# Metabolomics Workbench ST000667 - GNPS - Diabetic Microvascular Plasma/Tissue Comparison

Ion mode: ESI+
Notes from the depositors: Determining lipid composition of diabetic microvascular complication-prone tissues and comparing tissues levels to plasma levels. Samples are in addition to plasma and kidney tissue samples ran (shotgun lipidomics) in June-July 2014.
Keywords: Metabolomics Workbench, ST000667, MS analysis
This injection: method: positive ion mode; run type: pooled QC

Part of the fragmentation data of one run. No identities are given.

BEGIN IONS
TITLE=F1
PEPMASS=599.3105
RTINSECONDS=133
69.0452 152
111.0901 35
119.0852 215
133.0642 33
219.1739 37
235.1462 31
263.1242 83
307.1136 25
397.2016 113
411.1750 24
470.2462 21
529.6237 22
531.2723 876
539.2261 44
539.3401 28
581.4496 23
582.2503 75
599.3086 999
END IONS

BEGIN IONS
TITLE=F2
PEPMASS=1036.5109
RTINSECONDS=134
119.0852 39
397.2004 60
411.1813 34
531.2740 999
547.2677 41
548.2991 423
1036.5079 313
END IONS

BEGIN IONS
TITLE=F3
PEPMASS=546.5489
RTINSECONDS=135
86.0973 25
146.9816 245
341.3050 406
363.2880 21
487.2787 999
544.6071 21
END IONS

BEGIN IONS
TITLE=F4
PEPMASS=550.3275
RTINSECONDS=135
119.0856 242
120.0891 128
121.0924 21
133.0651 46
134.0685 25
237.1628 23
263.1278 37
264.1304 49
265.1335 29
309.1273 23
398.2058 37
399.2087 60
412.1833 21
413.1878 42
490.2213 21
532.2781 57
533.2812 999
END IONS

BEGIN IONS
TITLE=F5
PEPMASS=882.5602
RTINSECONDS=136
119.0870 21
151.0953 30
195.1224 321
350.3245 31
351.3298 24
352.3227 23
377.3264 648
394.3523 999
531.2667 78
532.2762 274
533.2800 255
548.2950 55
549.3030 118
550.3033 96
550.3314 21
822.3162 33
822.5477 75
882.5682 298
END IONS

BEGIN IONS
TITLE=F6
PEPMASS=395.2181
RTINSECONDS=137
89.0609 248
90.0637 42
98.9412 27
133.0646 28
133.0846 214
134.0906 110
140.9833 37
151.0953 80
158.9945 34
170.9943 69
177.1120 27
185.0090 48
195.1220 999
196.1261 543
197.0366 50
201.0436 413
219.0543 115
313.1654 263
331.1732 144
354.1959 198
372.2061 76
377.0616 26
377.1630 26
377.1922 33
377.1994 39
377.3251 122
378.3302 957
395.2132 91
END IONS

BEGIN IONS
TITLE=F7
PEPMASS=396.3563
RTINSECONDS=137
89.0603 29
133.0868 24
149.0226 155
195.1207 51
196.1266 74
196.1454 27
197.1283 87
201.0420 28
202.0462 26
261.1511 37
269.2261 37
287.2400 48
295.1944 999
313.2051 388
314.1736 39
331.2096 23
355.2089 143
373.2273 28
379.2082 65
379.2903 46
379.3297 152
396.3531 67
END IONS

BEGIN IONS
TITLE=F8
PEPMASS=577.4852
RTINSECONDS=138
59.0630 20
119.0850 29
139.1105 18
185.1135 14
195.0277 18
260.9758 17
279.2337 23
305.2457 15
375.3610 27
391.3535 27
429.3589 18
447.3772 17
455.1859 68
457.1452 23
457.1926 147
475.1954 70
497.2207 19
517.1320 19
517.2155 19
517.2773 24
517.3567 24
523.4614 44
532.2776 98
535.2183 20
541.4623 82
559.4686 274
560.2944 20
577.4825 999
END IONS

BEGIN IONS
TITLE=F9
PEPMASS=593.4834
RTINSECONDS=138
59.0631 127
195.0372 117
277.2155 103
279.2306 141
295.1969 93
295.2267 106
296.1919 217
340.2537 93
399.3055 999
401.3358 78
414.3406 79
459.1178 83
461.3679 100
471.1970 134
473.2389 185
511.1974 87
522.4249 133
533.3118 103
533.3687 89
535.3937 561
540.4469 81
551.2102 127
552.2283 91
552.4343 160
557.4527 296
558.4534 994
575.4626 699
576.4690 617
END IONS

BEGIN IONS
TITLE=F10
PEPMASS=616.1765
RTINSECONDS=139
428.7504 5
498.1460 27
557.1597 137
580.4893 9
598.4644 11
614.1938 22
616.1738 999
END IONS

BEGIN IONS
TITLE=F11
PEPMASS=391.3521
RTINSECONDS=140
59.0628 880
149.0253 213
195.0394 51
197.0374 26
197.1332 26
391.3535 999
END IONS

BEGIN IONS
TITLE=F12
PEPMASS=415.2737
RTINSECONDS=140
119.0856 28
295.1943 999
313.2053 345
331.2285 23
355.2156 202
373.2287 64
415.2782 48
END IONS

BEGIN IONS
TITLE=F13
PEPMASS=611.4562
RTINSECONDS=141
121.1011 42
184.0734 69
277.2177 118
278.2172 42
278.2267 46
279.2328 247
280.2350 245
295.1948 941
296.2328 45
308.2547 40
313.2054 359
355.2200 102
356.0666 67
391.3591 57
392.3628 42
404.3603 163
491.2208 52
491.2512 47
522.4462 51
524.3705 547
540.4382 46
551.4324 909
558.4626 378
569.4417 164
575.4706 97
576.4684 999
593.4924 80
594.4784 560
END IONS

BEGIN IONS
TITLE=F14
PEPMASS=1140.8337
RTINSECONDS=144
487.2775 58
546.3525 999
547.3569 31
1140.8379 701
END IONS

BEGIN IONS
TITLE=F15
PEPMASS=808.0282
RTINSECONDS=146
104.1069 21
487.2775 207
546.3507 999
547.3565 21
614.1789 33
808.0313 243
END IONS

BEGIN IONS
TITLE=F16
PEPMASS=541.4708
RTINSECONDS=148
89.0609 197
90.0639 38
133.0864 356
134.0894 100
177.1124 159
178.1152 62
221.1391 47
222.1429 31
239.1481 41
283.1756 47
284.1790 34
327.2018 999
328.2052 955
506.4285 30
524.4238 362
539.7153 24
END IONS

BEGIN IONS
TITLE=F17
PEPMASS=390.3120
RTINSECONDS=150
69.0713 36
81.0707 42
83.0863 47
95.0857 66
97.1018 41
109.1011 42
116.9686 137
117.9726 41
121.1009 27
123.1187 33
133.1017 37
135.1162 44
147.1177 26
151.1460 29
161.1303 30
195.0357 322
196.0396 297
263.2331 37
301.2916 163
309.3151 32
319.3000 619
336.3256 995
337.3109 125
349.1782 48
354.3347 175
372.0564 121
372.3061 157
390.3141 999
END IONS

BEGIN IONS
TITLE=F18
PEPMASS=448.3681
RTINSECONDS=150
59.0631 540
60.0649 15
116.9665 20
195.0364 119
196.0385 77
253.0904 61
254.0941 71
347.1768 17
372.0598 23
388.2411 108
390.0697 32
413.2857 54
413.3258 12
413.3651 12
431.1709 13
448.3635 999
END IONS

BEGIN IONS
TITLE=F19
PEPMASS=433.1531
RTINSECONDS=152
57.0701 29
98.9873 19
119.0878 21
131.0876 33
135.0788 23
147.1169 35
159.0839 18
195.0352 41
215.1464 99
223.0436 87
271.2031 96
279.1109 49
321.0279 292
335.1716 222
377.0874 622
416.1945 20
416.2248 40
433.1543 999
END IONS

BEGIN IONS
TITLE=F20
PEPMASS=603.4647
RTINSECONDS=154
59.0601 24
195.0397 24
321.2094 873
323.2679 26
339.2182 234
409.2860 35
483.2177 63
542.2353 34
543.2420 41
543.2825 29
585.5177 37
603.4681 999
END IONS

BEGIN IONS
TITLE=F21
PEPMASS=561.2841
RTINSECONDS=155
59.0625 131
321.2147 10
441.1774 6
479.1965 16
479.2080 16
501.1504 6
501.1858 15
501.3022 8
561.2841 999
END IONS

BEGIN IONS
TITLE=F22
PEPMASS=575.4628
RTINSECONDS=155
195.0351 37
232.9830 96
250.9898 40
277.2133 54
279.2356 27
293.0031 25
295.2268 26
305.2446 54
321.2511 26
389.3321 44
403.3601 44
417.3772 33
425.3404 24
441.3711 34
443.3599 34
461.3617 135
471.3556 24
473.1682 30
475.3735 39
515.2358 877
521.4317 70
533.3435 23
539.4389 73
539.4666 32
540.2899 34
557.4569 439
558.3048 35
575.4670 999
END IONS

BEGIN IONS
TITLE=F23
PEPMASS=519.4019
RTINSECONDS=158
59.0624 24
131.0851 35
171.0983 12
195.0332 9
239.1154 19
239.1595 199
303.2259 43
313.2838 33
331.2962 34
364.3647 35
382.3880 60
483.3891 41
501.4003 28
502.4135 42
519.4033 999
END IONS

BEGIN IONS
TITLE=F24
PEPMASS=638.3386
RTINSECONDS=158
337.0229 88
338.0268 38
393.0857 68
394.0893 53
469.1177 28
470.1206 41
525.1796 102
526.1823 276
581.2412 193
582.2457 999
621.3084 86
END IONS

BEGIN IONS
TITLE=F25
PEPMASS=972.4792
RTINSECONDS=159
525.1793 26
581.2422 181
637.3032 999
654.3300 375
972.4810 215
END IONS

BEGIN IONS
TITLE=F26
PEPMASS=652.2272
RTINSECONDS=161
458.3421 72
579.2011 27
579.2215 54
581.2289 36
635.2882 999
644.3192 52
END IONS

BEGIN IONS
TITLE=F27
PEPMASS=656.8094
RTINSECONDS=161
337.0220 23
395.0909 20
525.1790 27
526.1821 49
527.1841 107
581.2383 91
582.2439 103
583.2480 424
637.3041 177
638.3089 35
639.3104 999
654.3353 27
656.8102 53
END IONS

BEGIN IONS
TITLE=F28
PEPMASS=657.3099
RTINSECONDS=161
525.1765 26
527.1859 39
528.1890 53
581.2394 85
582.2443 57
583.2471 140
584.2510 320
637.3029 200
638.3082 140
639.3080 125
640.3138 999
654.3329 24
END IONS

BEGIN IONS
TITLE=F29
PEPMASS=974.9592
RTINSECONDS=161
581.2417 138
582.2450 28
583.2500 21
637.3056 999
638.3082 204
639.3107 173
640.3107 87
641.3151 22
654.3290 220
655.3336 45
656.3367 48
659.2863 707
966.4464 40
974.9603 609
END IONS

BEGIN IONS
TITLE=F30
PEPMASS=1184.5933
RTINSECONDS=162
119.0857 27
397.2001 55
411.1807 27
531.2742 999
548.2987 122
637.3057 56
1184.6006 353
END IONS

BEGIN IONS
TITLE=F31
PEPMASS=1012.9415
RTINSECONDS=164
376.3189 289
581.2436 22
637.3045 145
654.3348 32
656.2879 20
659.2826 39
735.2777 50
952.5323 51
974.4271 999
974.9310 39
983.4345 30
1004.4432 24
1012.9487 320
END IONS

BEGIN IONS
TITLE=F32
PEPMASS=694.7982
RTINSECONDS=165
59.0633 34
253.2549 22
337.0261 31
469.1174 35
525.1803 122
579.5342 999
581.2443 187
634.4497 96
637.3083 190
656.2831 35
686.2896 34
694.8048 101
END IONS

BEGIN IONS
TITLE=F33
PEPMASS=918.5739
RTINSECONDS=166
282.2767 33
525.1841 33
531.2738 21
581.2414 248
637.3018 999
918.5760 760
END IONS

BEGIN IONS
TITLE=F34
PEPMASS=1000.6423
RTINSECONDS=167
151.0964 368
347.3151 425
364.3426 999
637.3036 40
1000.6381 376
END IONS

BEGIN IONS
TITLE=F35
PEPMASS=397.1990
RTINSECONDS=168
95.0516 31
98.9762 21
107.0864 33
119.0861 844
133.0625 98
135.0829 86
216.9492 125
256.9486 51
256.9632 159
256.9750 229
263.1300 172
277.0268 53
295.0352 55
315.2279 56
337.0483 78
397.2011 999
END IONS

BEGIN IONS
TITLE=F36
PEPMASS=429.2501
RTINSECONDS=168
116.9667 43
158.9930 23
195.0324 85
235.0759 46
295.1947 376
308.2261 31
309.2108 999
311.0012 21
313.2064 130
327.2196 490
329.0052 54
329.0142 36
368.9631 23
369.2307 258
369.2668 23
371.0552 389
387.2227 47
387.2389 59
429.2492 775
END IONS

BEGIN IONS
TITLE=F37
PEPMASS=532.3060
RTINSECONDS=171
119.0861 999
120.0892 382
133.0649 182
134.0683 64
135.0813 24
235.1487 32
236.1511 35
243.1022 31
244.1047 31
263.1274 121
264.1321 114
307.1178 53
308.1209 59
397.1997 70
398.2044 184
411.1798 57
412.1845 115
473.2985 40
END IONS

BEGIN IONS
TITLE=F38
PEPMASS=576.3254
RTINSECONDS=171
119.0851 306
133.0632 65
184.0747 26
199.1115 25
235.1477 24
253.1734 25
263.1254 136
307.1177 37
397.1988 131
411.1815 77
434.1572 23
531.2764 999
540.4368 26
558.4528 47
559.3140 56
576.3332 711
END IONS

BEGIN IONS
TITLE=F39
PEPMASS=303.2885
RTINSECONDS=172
57.0744 108
59.0648 37
89.0592 209
107.0751 602
138.9691 999
165.0872 61
180.9743 320
182.9723 96
182.9809 209
199.0246 374
220.9619 106
220.9692 177
230.2182 108
242.9572 148
242.9717 148
242.9926 37
243.0113 74
243.0741 111
285.1819 40
286.1647 121
303.2872 786
END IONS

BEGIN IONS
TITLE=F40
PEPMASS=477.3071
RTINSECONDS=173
59.0632 326
133.0884 14
195.0346 201
196.0457 25
300.2611 51
372.9502 23
380.3248 38
416.9651 121
417.2142 157
417.2476 12
421.2267 49
431.3816 25
441.3758 116
459.2165 38
459.3831 63
460.2893 25
477.3093 999
END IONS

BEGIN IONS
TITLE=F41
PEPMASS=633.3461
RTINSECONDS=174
59.0626 85
103.0885 10
353.2133 6
377.0848 8
433.1530 6
498.1465 21
555.1436 10
556.1508 6
557.1548 13
571.1773 26
573.1519 7
616.1758 128
633.3414 999
END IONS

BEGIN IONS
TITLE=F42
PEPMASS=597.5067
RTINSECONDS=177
59.0628 999
137.0596 124
281.2469 124
299.2595 75
317.2682 79
403.3558 152
404.3597 441
455.1365 116
537.2819 118
544.3714 148
544.4798 106
561.4889 58
562.4890 304
579.4935 143
580.4938 63
595.3848 59
597.5092 59
END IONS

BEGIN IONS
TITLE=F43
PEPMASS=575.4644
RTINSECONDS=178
59.0630 31
195.0346 21
215.1437 41
223.0510 49
271.2051 74
279.1172 77
321.0278 83
335.1805 149
377.0925 212
387.3611 26
403.3560 27
433.1540 999
433.3261 73
443.3506 25
445.3279 27
459.3864 33
461.3716 48
475.3802 46
515.2130 21
515.3267 24
521.4258 21
539.4415 82
557.4587 405
575.4621 792
END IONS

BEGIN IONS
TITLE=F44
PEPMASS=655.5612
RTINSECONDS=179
59.0630 67
526.1852 66
581.2444 51
582.2461 330
620.2950 20
638.3072 999
655.5614 428
END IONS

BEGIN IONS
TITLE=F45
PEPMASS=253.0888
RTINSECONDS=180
59.0629 395
88.9374 39
114.9533 28
116.9682 691
134.9793 63
152.9895 23
195.0361 999
253.0901 102
END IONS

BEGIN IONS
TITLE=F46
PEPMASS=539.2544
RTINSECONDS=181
107.0491 52
131.0851 41
133.0656 27
141.0685 13
144.0557 18
159.0794 293
175.0156 103
223.1716 15
231.0783 94
253.1190 26
290.9154 29
357.0662 31
374.9408 16
374.9557 24
374.9906 16
418.9470 51
436.9533 20
467.3900 21
479.2292 21
483.1902 147
503.4024 17
504.4070 56
506.1046 27
521.4232 19
521.4405 31
522.3743 25
522.4264 25
539.2571 999
END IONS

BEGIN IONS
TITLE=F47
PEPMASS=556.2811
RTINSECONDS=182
73.0480 29
107.0492 28
159.0800 205
175.0160 42
207.0310 47
209.0285 47
223.0632 187
224.0626 58
225.0607 146
231.0779 41
266.9995 82
267.9986 45
268.9964 121
281.0504 95
282.0493 47
283.0495 140
299.0805 69
355.0699 228
356.0718 149
357.0680 609
371.1009 308
372.1015 211
373.0997 851
483.1943 99
521.1334 59
539.1469 121
539.2555 999
556.2732 181
END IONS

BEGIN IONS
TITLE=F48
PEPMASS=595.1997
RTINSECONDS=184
59.0629 345
256.9653 11
279.2276 16
392.3610 19
401.1865 25
402.9808 8
405.3695 15
410.8954 8
420.3844 8
455.2348 8
459.3846 8
461.3499 11
472.8581 19
524.4725 29
535.2159 20
541.4641 26
542.4630 40
554.2424 7
559.4727 92
560.4720 193
577.4767 50
578.4802 63
578.5026 15
593.3118 12
595.2004 999
END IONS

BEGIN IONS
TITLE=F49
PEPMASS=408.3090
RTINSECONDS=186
81.0204 115
94.0272 87
95.0322 33
133.0851 39
136.0727 65
149.0230 47
150.0893 78
151.0989 62
164.1040 36
165.1126 43
178.1217 101
192.1361 81
195.1199 62
206.1539 84
220.1682 117
221.1747 638
222.1819 82
236.1753 51
248.1585 51
249.1703 62
250.1776 968
266.1742 376
294.1617 38
362.3030 439
390.2784 33
391.3428 66
406.2877 157
408.3055 999
END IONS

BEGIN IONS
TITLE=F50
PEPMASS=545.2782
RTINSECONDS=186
165.0319 57
183.0396 191
229.0018 357
379.1058 127
417.1644 20
435.1667 999
545.2792 366
END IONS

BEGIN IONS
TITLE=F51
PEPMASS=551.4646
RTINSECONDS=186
119.0843 376
120.0900 351
121.1035 95
134.0677 67
173.0871 76
195.0352 27
265.1307 187
266.1474 125
293.2402 131
389.2364 38
399.2048 153
400.2101 153
417.3700 59
430.9981 159
431.2413 199
491.2635 170
515.4287 130
533.4522 910
534.2426 89
534.2690 768
534.2885 790
534.3144 89
551.4648 999
END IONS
